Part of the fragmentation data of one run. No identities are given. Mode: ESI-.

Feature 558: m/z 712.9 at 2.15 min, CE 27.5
peakList <- data.frame(mz = c(356.1),
  RelativeIntensity = c(100))

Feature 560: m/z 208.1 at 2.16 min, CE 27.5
peakList <- data.frame(mz = c(119.0, 120.0, 121.1, 145.0, 146.1, 147.1, 164.1, 189.0, 190.0, 191.1),
  RelativeIntensity = c(4, 20, 9, 4, 8, 1, 100, 3, 7, 1))

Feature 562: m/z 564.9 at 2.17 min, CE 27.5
peakList <- data.frame(mz = c(194.0, 355.6, 356.2, 357.0),
  RelativeIntensity = c(6, 9, 100, 1))

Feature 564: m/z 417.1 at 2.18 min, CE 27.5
peakList <- data.frame(mz = c(207.2, 208.1),
  RelativeIntensity = c(8, 100))

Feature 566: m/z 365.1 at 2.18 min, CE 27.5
peakList <- data.frame(mz = c(161.1, 203.0, 245.1, 275.0, 287.0, 305.0, 317.0, 347.1),
  RelativeIntensity = c(2, 19, 3, 100, 2, 8, 29, 5))

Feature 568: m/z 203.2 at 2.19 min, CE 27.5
peakList <- data.frame(mz = c(115.9, 142.0, 159.0, 160.1, 173.0, 186.0, 202.9),
  RelativeIntensity = c(26, 10, 100, 3, 3, 9, 1))

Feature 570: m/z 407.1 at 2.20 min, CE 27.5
peakList <- data.frame(mz = c(203.1),
  RelativeIntensity = c(100))

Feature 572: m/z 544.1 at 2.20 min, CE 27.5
peakList <- data.frame(mz = c(159.1, 203.0),
  RelativeIntensity = c(2, 100))

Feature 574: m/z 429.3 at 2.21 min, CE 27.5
peakList <- data.frame(mz = c(203.1, 204.1, 225.0, 226.0, 265.1, 266.1, 267.1, 298.2, 339.1, 369.1),
  RelativeIntensity = c(25, 3, 100, 10, 6, 12, 2, 2, 6, 2))

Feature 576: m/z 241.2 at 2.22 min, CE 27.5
peakList <- data.frame(mz = c(130.1, 197.0, 198.0, 223.0),
  RelativeIntensity = c(1, 100, 9, 2))

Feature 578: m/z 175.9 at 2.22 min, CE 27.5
peakList <- data.frame(mz = c(120.0, 132.0, 148.1, 149.0, 157.0, 176.0),
  RelativeIntensity = c(1, 1, 5, 1, 1, 100))

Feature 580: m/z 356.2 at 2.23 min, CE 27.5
peakList <- data.frame(mz = c(194.1),
  RelativeIntensity = c(100))

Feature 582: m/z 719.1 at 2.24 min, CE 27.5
peakList <- data.frame(mz = c(272.2, 370.0, 387.1, 446.0, 573.1, 590.1, 660.2, 701.1, 702.1, 703.1),
  RelativeIntensity = c(16, 16, 7, 32, 7, 14, 9, 7, 100, 7))

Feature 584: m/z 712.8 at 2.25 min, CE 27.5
peakList <- data.frame(mz = c(328.4, 354.4, 356.1, 503.2, 550.4, 667.3, 693.9, 695.2, 704.6),
  RelativeIntensity = c(1, 3, 100, 1, 2, 2, 1, 1, 1))

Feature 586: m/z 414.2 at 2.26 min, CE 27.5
peakList <- data.frame(mz = c(190.1, 205.0, 304.2, 341.1, 378.2, 379.2, 396.3, 397.1, 398.0),
  RelativeIntensity = c(5, 1, 2, 2, 2, 1, 23, 100, 12))

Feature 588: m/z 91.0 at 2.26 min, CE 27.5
peakList <- data.frame(mz = c(59.0, 70.9, 89.0, 90.9),
  RelativeIntensity = c(7, 8, 5, 100))

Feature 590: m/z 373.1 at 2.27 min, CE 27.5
peakList <- data.frame(mz = c(148.9, 150.0, 206.0, 223.0, 224.0, 285.0, 298.1, 328.2, 355.2, 356.1),
  RelativeIntensity = c(100, 2, 3, 63, 3, 4, 3, 3, 9, 25))

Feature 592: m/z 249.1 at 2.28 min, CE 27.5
peakList <- data.frame(mz = c(74.0, 113.0, 130.9, 174.0, 205.0),
  RelativeIntensity = c(3, 4, 100, 9, 3))

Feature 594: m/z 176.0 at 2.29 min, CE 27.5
peakList <- data.frame(mz = c(148.0, 175.9),
  RelativeIntensity = c(4, 100))

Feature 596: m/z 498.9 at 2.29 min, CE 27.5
peakList <- data.frame(mz = c(249.1),
  RelativeIntensity = c(100))

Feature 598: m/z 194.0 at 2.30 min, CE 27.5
peakList <- data.frame(mz = c(107.1, 122.1, 123.0, 134.9, 152.0, 194.0),
  RelativeIntensity = c(1, 5, 77, 16, 1, 100))

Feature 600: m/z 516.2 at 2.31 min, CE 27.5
peakList <- data.frame(mz = c(150.1, 174.1, 192.0, 193.1, 320.8, 322.0, 323.1, 472.1, 497.2, 498.1),
  RelativeIntensity = c(4, 2, 100, 8, 4, 2, 3, 3, 2, 1))

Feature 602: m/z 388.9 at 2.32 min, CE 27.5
peakList <- data.frame(mz = c(194.0),
  RelativeIntensity = c(100))

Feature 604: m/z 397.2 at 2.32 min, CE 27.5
peakList <- data.frame(mz = c(323.0, 324.2, 325.2, 326.2, 338.1, 355.4, 378.1, 379.1, 380.2, 397.2),
  RelativeIntensity = c(2, 16, 100, 28, 2, 2, 4, 2, 2, 30))

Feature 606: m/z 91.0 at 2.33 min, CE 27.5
peakList <- data.frame(mz = c(58.9, 71.0, 88.9, 91.0),
  RelativeIntensity = c(5, 9, 4, 100))

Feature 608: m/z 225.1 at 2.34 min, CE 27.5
peakList <- data.frame(mz = c(81.0, 82.9, 84.1, 125.1, 126.1, 143.0, 181.1, 182.9, 207.1, 208.2),
  RelativeIntensity = c(16, 100, 3, 7, 6, 28, 6, 2, 50, 7))

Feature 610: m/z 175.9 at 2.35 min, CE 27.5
peakList <- data.frame(mz = c(84.9, 115.1, 131.1, 131.9, 148.0, 148.8, 157.0, 159.0, 161.0, 175.9),
  RelativeIntensity = c(1, 2, 1, 1, 10, 1, 3, 1, 1, 100))

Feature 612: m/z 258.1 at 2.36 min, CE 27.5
peakList <- data.frame(mz = c(74.0, 126.1, 145.1, 170.1, 178.1, 199.1, 212.1, 214.1, 240.2, 241.1),
  RelativeIntensity = c(24, 12, 17, 25, 15, 92, 11, 7, 100, 13))

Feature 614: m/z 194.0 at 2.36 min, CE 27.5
peakList <- data.frame(mz = c(105.1, 107.1, 122.0, 123.0, 124.0, 134.9, 136.0, 152.0, 179.0, 194.0),
  RelativeIntensity = c(1, 1, 8, 100, 5, 22, 1, 2, 1, 67))

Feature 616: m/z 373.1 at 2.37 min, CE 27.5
peakList <- data.frame(mz = c(120.9, 148.9, 206.1, 223.0, 311.2, 328.3, 340.3, 354.4, 355.1, 356.1),
  RelativeIntensity = c(3, 100, 7, 64, 2, 3, 2, 2, 11, 26))

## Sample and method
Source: Rattus norvegicus
Acquired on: Thermo Q Exactive Orbitrap
Material: brain tissue
Method: negative mode, reversed phase C18-PFP
Run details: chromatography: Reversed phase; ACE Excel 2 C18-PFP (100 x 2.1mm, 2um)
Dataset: Cocaine administration and withdrawal
Accession: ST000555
